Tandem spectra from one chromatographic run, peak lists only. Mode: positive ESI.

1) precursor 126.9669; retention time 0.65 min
x = [82.012, 84.959, 99.000, 102.970, 104.885, 109.023, 119.002]
abundance = [7, 100, 7, 20, 5, 5, 7]

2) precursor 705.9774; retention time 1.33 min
x = [84.907, 331.950, 502.901, 547.292, 594.484, 601.956, 612.100, 617.959, 618.110, 623.976, 643.922, 644.011, 645.039, 659.993, 664.318]
abundance = [10, 6, 6, 7, 6, 5, 10, 11, 6, 6, 7, 100, 8, 7, 5]

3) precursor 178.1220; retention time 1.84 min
x = [91.052, 114.968, 119.050, 124.962, 124.992, 128.947, 140.963, 154.996, 178.120]
abundance = [5, 4, 12, 6, 4, 5, 5, 3, 100]

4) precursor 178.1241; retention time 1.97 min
x = [91.049, 119.047, 131.027, 141.930, 149.013, 153.953, 154.942, 158.959, 176.038, 178.122]
abundance = [2, 13, 4, 2, 2, 2, 5, 5, 2, 100]

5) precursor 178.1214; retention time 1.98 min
x = [91.054, 104.013, 107.917, 119.050, 120.051, 135.946, 150.010, 178.120]
abundance = [8, 6, 3, 23, 4, 3, 9, 100]

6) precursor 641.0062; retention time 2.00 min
x = [356.973, 382.962, 507.328, 508.998, 521.437, 541.987, 554.050, 577.145, 597.665, 597.988, 641.001]
abundance = [19, 35, 31, 31, 22, 23, 24, 25, 25, 35, 100]

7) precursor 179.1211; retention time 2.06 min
x = [91.053, 98.986, 102.968, 119.047, 179.124]
abundance = [52, 13, 12, 100, 36]

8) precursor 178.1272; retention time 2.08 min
x = [91.052, 115.969, 115.999, 119.048, 120.051, 124.999, 131.004, 136.929, 146.056, 151.124, 158.964]
abundance = [55, 13, 26, 100, 22, 25, 30, 22, 28, 14, 16]

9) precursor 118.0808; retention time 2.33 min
x = [76.930]
abundance = [100]

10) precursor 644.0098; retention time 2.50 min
x = [83.021, 164.997, 220.866, 243.957, 374.020, 390.913, 394.807, 414.276, 429.869, 478.533, 498.220, 504.730, 534.892, 539.064, 544.324, 546.831, 569.985, 592.621, 615.869, 622.027, 641.503, 644.007]
abundance = [7, 7, 7, 9, 10, 10, 11, 14, 9, 13, 8, 10, 7, 6, 7, 7, 6, 8, 10, 15, 14, 100]

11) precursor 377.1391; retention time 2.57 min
x = [100.953, 133.970, 151.092, 167.019, 174.900, 183.952, 205.023, 211.914, 227.204, 254.895, 261.938, 263.860, 275.894, 295.052, 298.924, 321.398, 334.997, 336.195, 341.812, 342.953]
abundance = [46, 67, 69, 49, 44, 62, 59, 100, 49, 74, 41, 46, 59, 74, 46, 95, 41, 41, 54, 82]

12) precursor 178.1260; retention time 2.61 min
x = [91.054, 109.967, 119.048, 125.959, 148.085, 150.017, 166.045, 172.948, 178.124]
abundance = [7, 4, 14, 4, 4, 7, 5, 4, 100]

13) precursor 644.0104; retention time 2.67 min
x = [211.025, 217.053, 223.155, 240.984, 315.179, 383.680, 388.178, 389.167, 406.869, 460.149, 478.158, 485.312, 490.427, 494.147, 510.974, 542.454, 556.956, 585.546, 602.029, 603.045, 641.010, 644.006]
abundance = [8, 8, 5, 5, 5, 5, 5, 7, 5, 11, 6, 8, 11, 5, 7, 11, 10, 5, 5, 6, 9, 100]

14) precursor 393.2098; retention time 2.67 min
x = [175.029, 199.947, 205.964, 227.928, 233.946, 247.080, 249.022, 269.098, 306.828, 343.838, 348.864, 358.065, 359.950, 365.201, 371.988, 383.346, 391.456, 393.213]
abundance = [9, 9, 7, 7, 6, 5, 7, 8, 5, 7, 5, 6, 5, 10, 4, 6, 6, 100]

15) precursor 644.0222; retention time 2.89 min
x = [311.280, 324.255, 328.944, 344.127, 409.689, 435.880, 448.847, 462.882, 468.683, 487.895, 504.828, 516.172, 526.817, 579.793, 598.995, 600.846, 602.029, 603.282, 612.007, 621.985, 641.003, 641.494]
abundance = [37, 40, 36, 45, 34, 79, 42, 68, 37, 37, 34, 37, 39, 39, 31, 39, 100, 40, 32, 34, 42, 34]

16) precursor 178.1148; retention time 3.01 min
x = [91.051, 99.008, 119.047, 119.947, 121.033, 132.966, 133.102, 149.004]
abundance = [61, 98, 100, 45, 45, 73, 64, 52]

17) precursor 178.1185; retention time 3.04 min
x = [91.055, 95.902, 119.047, 128.954, 132.003, 132.082, 149.020, 157.056, 172.001, 178.122]
abundance = [6, 9, 9, 8, 10, 6, 12, 8, 9, 100]

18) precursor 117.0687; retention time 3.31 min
x = [111.046, 117.068]
abundance = [19, 100]

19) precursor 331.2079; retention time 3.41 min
x = [86.095, 99.083, 126.029, 208.134, 233.997, 252.995, 260.967, 262.927, 263.971, 270.952, 291.149, 296.091, 328.999, 329.139, 329.201, 331.209]
abundance = [8, 7, 9, 12, 8, 7, 7, 8, 8, 8, 9, 6, 10, 8, 13, 100]

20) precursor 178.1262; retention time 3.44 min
x = [139.971, 140.999, 149.011, 152.969, 155.975, 159.966, 172.951, 175.064]
abundance = [100, 86, 81, 97, 44, 81, 53, 78]

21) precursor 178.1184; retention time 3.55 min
x = [91.041, 119.046, 123.038, 154.931, 154.987, 178.122]
abundance = [5, 8, 10, 6, 7, 100]

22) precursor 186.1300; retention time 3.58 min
x = [84.959, 89.045, 97.044, 99.057, 99.969, 114.972, 127.092, 142.968, 145.108, 150.969, 163.113, 174.968, 181.012, 181.948, 186.130]
abundance = [9, 15, 7, 11, 9, 12, 8, 12, 13, 7, 100, 7, 5, 8, 38]

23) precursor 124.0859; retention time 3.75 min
x = [84.960, 102.956, 113.961, 116.971, 124.087]
abundance = [6, 5, 12, 4, 100]

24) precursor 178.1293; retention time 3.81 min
x = [91.054, 119.024, 119.050, 125.961, 126.970, 133.973, 136.961, 149.002, 149.977, 152.022, 158.960]
abundance = [66, 39, 100, 42, 31, 27, 33, 31, 39, 31, 27]

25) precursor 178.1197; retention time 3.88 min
x = [91.053, 114.924, 118.919, 119.049, 131.026, 136.933, 159.009, 162.067, 162.998, 178.123]
abundance = [15, 6, 7, 31, 10, 6, 5, 6, 6, 100]

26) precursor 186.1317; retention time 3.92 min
x = [75.024, 83.079, 89.041, 99.064, 107.055, 127.093, 127.963, 133.066, 140.995, 145.105, 149.016, 151.110, 162.068, 163.114, 167.109, 170.049, 172.993, 181.127, 181.950]
abundance = [8, 8, 8, 5, 6, 30, 7, 9, 5, 5, 13, 11, 11, 100, 14, 7, 17, 78, 7]

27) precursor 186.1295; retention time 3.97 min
x = [75.025, 84.958, 85.046, 99.063, 118.940, 120.046, 127.091, 137.964, 144.992, 145.105, 155.976, 159.968, 161.941, 162.997, 163.113, 164.107, 181.126, 186.129]
abundance = [20, 23, 10, 6, 8, 7, 24, 7, 7, 19, 8, 6, 6, 6, 100, 6, 60, 24]

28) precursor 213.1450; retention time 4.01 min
x = [84.961, 90.896, 97.102, 99.985, 133.084, 135.115, 145.038, 147.944, 149.940, 189.957, 190.960, 194.116, 213.147]
abundance = [9, 5, 6, 5, 7, 5, 9, 5, 13, 12, 6, 7, 100]

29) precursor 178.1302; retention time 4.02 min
x = [98.974, 116.001, 119.047, 120.054, 121.090, 136.934, 137.880, 154.939, 172.949]
abundance = [34, 30, 100, 54, 41, 70, 34, 43, 57]

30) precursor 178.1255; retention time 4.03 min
x = [102.971, 107.067, 117.071, 119.050, 125.066, 129.068, 132.099, 134.009, 136.111, 151.050, 154.946, 157.064, 159.006, 159.965, 167.981, 178.124]
abundance = [5, 4, 7, 11, 5, 6, 7, 5, 5, 9, 4, 6, 4, 4, 4, 100]

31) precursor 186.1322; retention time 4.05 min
x = [77.009, 79.053, 85.044, 93.036, 94.035, 102.966, 127.091, 140.998, 145.105, 146.105, 163.113, 164.119, 165.129, 181.127, 182.121, 186.132]
abundance = [10, 7, 7, 6, 7, 7, 10, 15, 59, 12, 100, 14, 11, 21, 6, 27]

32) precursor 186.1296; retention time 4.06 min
x = [75.026, 79.022, 84.955, 94.034, 95.014, 102.970, 121.063, 123.109, 127.093, 143.080, 143.108, 145.100, 155.977, 161.943, 163.116, 163.936, 164.117, 166.995, 177.013, 181.070, 181.123, 186.128]
abundance = [8, 8, 8, 8, 6, 8, 8, 7, 47, 7, 7, 22, 8, 8, 100, 11, 31, 11, 14, 11, 42, 15]

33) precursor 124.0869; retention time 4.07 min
x = [113.958, 115.966, 116.971, 119.032, 124.084]
abundance = [7, 11, 10, 8, 100]

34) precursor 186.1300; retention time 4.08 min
x = [75.024, 84.959, 93.035, 100.060, 107.047, 125.958, 126.955, 127.092, 140.030, 140.057, 145.084, 145.103, 159.006, 159.971, 162.006, 163.089, 163.115, 163.939, 164.111, 180.022, 181.126, 186.132]
abundance = [4, 4, 6, 6, 8, 4, 3, 24, 11, 4, 4, 20, 8, 4, 3, 10, 100, 4, 4, 5, 11, 21]

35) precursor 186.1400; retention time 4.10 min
x = [75.026, 75.942, 79.021, 93.033, 99.061, 107.044, 109.969, 111.045, 113.027, 117.073, 117.982, 127.090, 142.042, 145.103, 153.047, 155.976, 158.018, 159.076, 163.114, 163.965, 164.118, 181.125]
abundance = [13, 5, 5, 6, 16, 5, 5, 16, 4, 7, 5, 15, 6, 17, 8, 5, 7, 4, 100, 6, 13, 23]

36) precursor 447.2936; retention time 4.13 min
x = [80.947, 96.919, 150.028, 155.068, 164.123, 205.145, 223.064, 234.933, 245.105, 271.902, 280.150, 298.104, 339.168, 378.110, 387.386, 398.858, 411.235, 412.030, 413.075, 424.502, 434.486, 447.297]
abundance = [8, 5, 8, 7, 5, 8, 7, 5, 5, 8, 7, 5, 14, 8, 6, 10, 5, 9, 6, 8, 7, 100]

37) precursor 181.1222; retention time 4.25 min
x = [84.959, 95.085, 97.968, 113.962, 135.006, 135.118, 139.115, 141.958, 149.084, 153.125, 159.969, 176.980, 181.120]
abundance = [10, 13, 12, 9, 11, 13, 8, 12, 9, 7, 11, 8, 100]

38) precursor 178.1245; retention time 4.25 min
x = [91.053, 97.988, 119.046, 122.976, 137.093, 155.980, 165.008, 178.121]
abundance = [6, 10, 26, 5, 5, 8, 7, 100]

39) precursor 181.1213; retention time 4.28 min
x = [86.977, 93.066, 95.080, 111.964, 113.960, 120.913, 131.972, 134.940, 135.002, 135.114, 141.961, 159.969, 163.111, 176.977, 181.120]
abundance = [8, 9, 9, 9, 6, 7, 6, 7, 6, 12, 16, 7, 7, 6, 100]

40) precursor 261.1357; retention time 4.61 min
x = [90.981, 94.074, 95.015, 158.985, 178.109, 195.970, 197.978, 219.159, 236.962, 243.086, 243.135, 256.868, 257.851]
abundance = [100, 75, 81, 59, 56, 59, 66, 62, 62, 50, 78, 50, 62]

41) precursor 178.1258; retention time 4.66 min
x = [76.925, 95.057, 97.993, 98.933, 101.091, 107.064, 119.049, 142.979, 150.979, 160.008, 178.122]
abundance = [7, 8, 18, 7, 5, 5, 10, 5, 5, 6, 100]

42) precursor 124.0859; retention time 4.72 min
x = [80.050, 83.059, 107.061, 113.965, 124.086]
abundance = [6, 9, 7, 6, 100]

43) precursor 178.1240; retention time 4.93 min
x = [91.053, 97.990, 119.047, 138.957, 163.999, 178.123]
abundance = [13, 7, 23, 5, 9, 100]

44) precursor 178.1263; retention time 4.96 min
x = [91.053, 97.989, 114.978, 119.049, 134.010, 135.090, 140.997, 159.087, 167.974, 178.123]
abundance = [11, 6, 8, 11, 6, 5, 4, 5, 5, 100]

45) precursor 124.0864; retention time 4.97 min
x = [83.059, 101.943, 109.942, 124.085]
abundance = [8, 5, 8, 100]

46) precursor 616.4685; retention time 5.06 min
x = [212.914, 225.931, 227.924, 241.062, 245.784, 245.939, 247.928, 250.913, 269.937, 289.943, 290.921, 302.846, 331.951, 333.946, 351.959, 371.964, 393.967, 413.984, 415.962, 455.988, 539.998, 616.466]
abundance = [46, 42, 34, 33, 40, 100, 53, 34, 53, 71, 37, 30, 43, 35, 34, 42, 71, 46, 30, 30, 36, 41]

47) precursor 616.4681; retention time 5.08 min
x = [167.940, 175.130, 190.973, 228.901, 244.919, 245.940, 246.919, 247.119, 254.925, 267.940, 287.949, 290.929, 331.952, 351.964, 352.890, 393.971, 475.994, 477.761, 477.980, 540.002, 558.021, 616.461]
abundance = [30, 53, 35, 34, 35, 100, 70, 35, 34, 62, 30, 34, 61, 43, 34, 36, 31, 35, 53, 36, 39, 53]

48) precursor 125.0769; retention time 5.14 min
x = [84.045, 98.017, 102.969, 108.958]
abundance = [100, 49, 91, 67]

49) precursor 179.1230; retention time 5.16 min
x = [81.067, 119.049, 138.055]
abundance = [29, 100, 20]

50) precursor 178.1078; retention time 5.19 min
x = [91.053, 123.010, 140.998, 150.102, 159.008, 159.927, 161.095, 166.976]
abundance = [87, 70, 100, 73, 63, 70, 77, 57]

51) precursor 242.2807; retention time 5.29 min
x = [109.970, 129.977, 175.040, 216.155, 242.284]
abundance = [8, 6, 6, 8, 100]

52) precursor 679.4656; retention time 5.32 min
x = [142.948, 167.078, 258.987, 369.206, 429.024, 486.363, 543.785, 544.047, 632.077, 635.032, 645.888, 661.108, 671.450, 676.538, 679.459]
abundance = [7, 6, 6, 7, 6, 7, 7, 7, 12, 5, 5, 11, 5, 10, 100]

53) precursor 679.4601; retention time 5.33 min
x = [133.971, 138.970, 188.107, 209.063, 300.168, 349.180, 373.841, 415.876, 446.955, 454.222, 501.139, 516.001, 532.354, 547.712, 571.024, 580.916, 589.199, 596.020, 641.058, 643.993, 658.523, 679.466]
abundance = [7, 6, 9, 7, 6, 4, 5, 4, 5, 5, 5, 5, 7, 5, 6, 4, 4, 5, 6, 7, 6, 100]

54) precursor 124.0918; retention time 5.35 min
x = [84.956, 102.946]
abundance = [100, 82]

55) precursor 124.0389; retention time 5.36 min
x = [83.060, 84.043, 101.019, 113.965, 114.960, 118.033, 124.036]
abundance = [38, 13, 23, 17, 11, 20, 100]

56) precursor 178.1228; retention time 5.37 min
x = [97.967, 115.996, 119.047, 120.051, 136.085, 149.059, 154.934, 162.052, 178.124]
abundance = [6, 5, 52, 5, 7, 5, 5, 4, 100]

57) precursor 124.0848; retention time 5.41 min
x = [90.947, 108.958, 115.963, 124.086]
abundance = [4, 4, 5, 100]

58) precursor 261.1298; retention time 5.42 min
x = [131.999, 153.971, 175.905, 223.086, 261.128]
abundance = [6, 9, 6, 11, 100]

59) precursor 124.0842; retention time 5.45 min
x = [84.046, 96.068, 112.028, 124.086]
abundance = [6, 4, 9, 100]

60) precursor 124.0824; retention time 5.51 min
x = [90.952, 96.045, 99.947, 107.060, 113.964, 114.959]
abundance = [59, 94, 59, 100, 75, 78]

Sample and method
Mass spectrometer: maXis
Study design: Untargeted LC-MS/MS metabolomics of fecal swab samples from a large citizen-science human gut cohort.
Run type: blank
Dataset: AmericanGut3K dataset
MassIVE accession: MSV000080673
